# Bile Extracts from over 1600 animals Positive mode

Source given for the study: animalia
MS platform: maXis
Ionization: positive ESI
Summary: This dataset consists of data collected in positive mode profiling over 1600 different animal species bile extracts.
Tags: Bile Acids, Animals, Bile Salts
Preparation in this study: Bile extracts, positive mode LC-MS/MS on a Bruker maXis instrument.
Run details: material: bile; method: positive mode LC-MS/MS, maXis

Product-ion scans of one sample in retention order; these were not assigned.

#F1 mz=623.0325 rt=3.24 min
[540.006 : 100, 623.032 : 92, 477.991 : 41, 558.016 : 37, 475.994 : 28, 393.970 : 25, 455.987 : 24, 415.973 : 17, 413.976 : 16, 541.010 : 13, 351.961 : 12, 331.954 : 12, 289.944 : 8, 457.985 : 6, 395.967 : 6, 287.948 : 6, 478.987 : 6, 269.934 : 5, 559.014 : 5, 329.956 : 5, 291.936 : 5, 373.963 : 5, 333.949 : 5, 274.936 : 4, 353.956 : 4, 290.922 : 4, 349.963 : 4, 292.921 : 4, 311.947 : 4, 245.932 : 4, 204.976 : 4, 125.991 : 4, 416.958 : 4, 309.952 : 3]

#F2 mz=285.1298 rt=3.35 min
[285.127 : 100, 245.068 : 17, 231.081 : 13, 257.087 : 11, 263.085 : 11, 185.077 : 10, 193.065 : 10, 189.043 : 9, 223.059 : 8, 249.091 : 7, 246.060 : 7, 205.106 : 5, 157.044 : 5, 198.078 : 5, 249.063 : 5, 247.071 : 5, 119.012 : 5, 163.083 : 5, 187.073 : 5, 230.087 : 5, 113.089 : 4]

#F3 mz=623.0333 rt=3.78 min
[540.006 : 100, 623.033 : 86, 477.989 : 43, 558.018 : 32, 393.973 : 24, 475.994 : 21, 455.985 : 21, 415.974 : 16, 413.979 : 15, 331.954 : 13, 351.959 : 13, 541.011 : 11, 457.985 : 8, 289.942 : 8, 290.929 : 6, 287.947 : 6, 333.950 : 5, 373.963 : 5, 395.964 : 4, 352.946 : 4, 291.936 : 4, 353.954 : 4, 414.966 : 4, 125.991 : 4, 269.936 : 4, 247.934 : 4, 349.967 : 4, 309.957 : 4, 559.021 : 3, 478.986 : 3, 311.945 : 3, 391.975 : 3, 496.003 : 3, 329.960 : 3, 204.975 : 3, 411.986 : 3]

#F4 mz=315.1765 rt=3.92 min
[315.176 : 100, 255.105 : 5, 235.029 : 5, 253.086 : 4, 159.061 : 4, 226.982 : 4, 201.017 : 4, 225.062 : 4, 155.083 : 4, 251.000 : 3, 255.170 : 3]

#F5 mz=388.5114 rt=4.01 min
[191.075 : 100, 247.085 : 94, 115.958 : 90, 130.002 : 90, 171.888 : 84, 133.986 : 80, 171.005 : 80]

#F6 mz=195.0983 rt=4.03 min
[163.037 : 100, 135.043 : 65, 133.026 : 22, 164.045 : 18, 107.045 : 17, 154.070 : 14, 105.034 : 8, 154.046 : 7, 169.087 : 7, 167.069 : 6, 98.032 : 5, 127.086 : 5, 124.119 : 5, 164.074 : 5]

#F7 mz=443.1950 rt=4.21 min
[277.093 : 100, 259.083 : 48, 225.113 : 29, 245.070 : 24, 241.076 : 21, 278.095 : 13, 263.076 : 8, 260.086 : 7, 300.117 : 7, 241.046 : 7, 227.058 : 7, 246.069 : 6, 189.048 : 6, 259.019 : 5, 239.084 : 4, 181.053 : 4, 207.060 : 4, 283.077 : 4, 242.069 : 4, 226.120 : 4, 268.081 : 3, 259.273 : 3, 209.045 : 3, 259.320 : 3, 425.147 : 3, 213.053 : 3, 265.055 : 3, 282.098 : 3]

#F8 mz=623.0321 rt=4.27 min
[540.007 : 100, 623.032 : 87, 477.989 : 43, 558.018 : 33, 475.993 : 25, 393.971 : 24, 455.987 : 23, 413.976 : 16, 415.973 : 13, 541.007 : 11, 331.951 : 11, 351.958 : 9, 289.943 : 7, 559.023 : 6, 457.980 : 6, 353.952 : 5, 291.939 : 5, 125.991 : 5, 287.948 : 5, 269.934 : 4, 478.983 : 4, 352.945 : 4, 333.949 : 4, 290.922 : 4, 395.961 : 4, 292.923 : 4, 371.971 : 4, 373.958 : 4, 349.964 : 3, 247.934 : 3, 391.973 : 3, 329.955 : 3, 416.962 : 3, 267.942 : 3, 309.951 : 3, 414.962 : 3]

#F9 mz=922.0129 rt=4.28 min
[922.018 : 100, 789.983 : 2, 678.960 : 2, 677.991 : 1, 621.994 : 1, 268.109 : 1, 560.000 : 1, 294.956 : 1, 589.099 : 1, 132.987 : 1, 565.030 : 1, 565.969 : 1, 622.059 : 1]

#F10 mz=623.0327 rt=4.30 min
[540.007 : 100, 623.033 : 94, 477.988 : 43, 558.019 : 35, 475.997 : 25, 393.972 : 25, 455.987 : 23, 413.976 : 16, 331.955 : 13, 415.970 : 13, 541.013 : 12, 351.957 : 11, 289.941 : 7, 457.981 : 7, 353.953 : 6, 333.946 : 6, 291.939 : 6, 478.985 : 5, 287.949 : 5, 373.966 : 5, 290.928 : 5, 395.964 : 5, 329.960 : 4, 269.936 : 4, 559.019 : 4, 349.965 : 4, 204.972 : 4, 309.953 : 4, 411.981 : 3, 247.932 : 3, 245.937 : 3]

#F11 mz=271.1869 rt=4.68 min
[271.188 : 100, 211.932 : 2, 145.095 : 2, 171.087 : 2, 215.066 : 2, 109.105 : 1, 172.180 : 1, 143.084 : 1, 151.107 : 1, 105.064 : 1, 144.093 : 1]

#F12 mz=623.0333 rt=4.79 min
[540.006 : 100, 623.033 : 85, 477.989 : 45, 558.019 : 33, 475.995 : 24, 455.986 : 23, 393.969 : 22, 413.977 : 15, 331.954 : 14, 415.973 : 14, 541.010 : 11, 351.958 : 9, 457.980 : 7, 289.945 : 7, 333.950 : 6, 269.939 : 6, 373.965 : 6, 395.970 : 6, 125.989 : 6, 290.927 : 5, 291.936 : 5, 287.947 : 5, 329.954 : 5, 274.933 : 5, 352.942 : 5, 478.975 : 5, 349.964 : 5, 204.973 : 4, 311.943 : 4, 245.936 : 4, 247.933 : 4, 353.956 : 4, 309.953 : 4, 476.999 : 3, 416.962 : 3, 493.999 : 3]
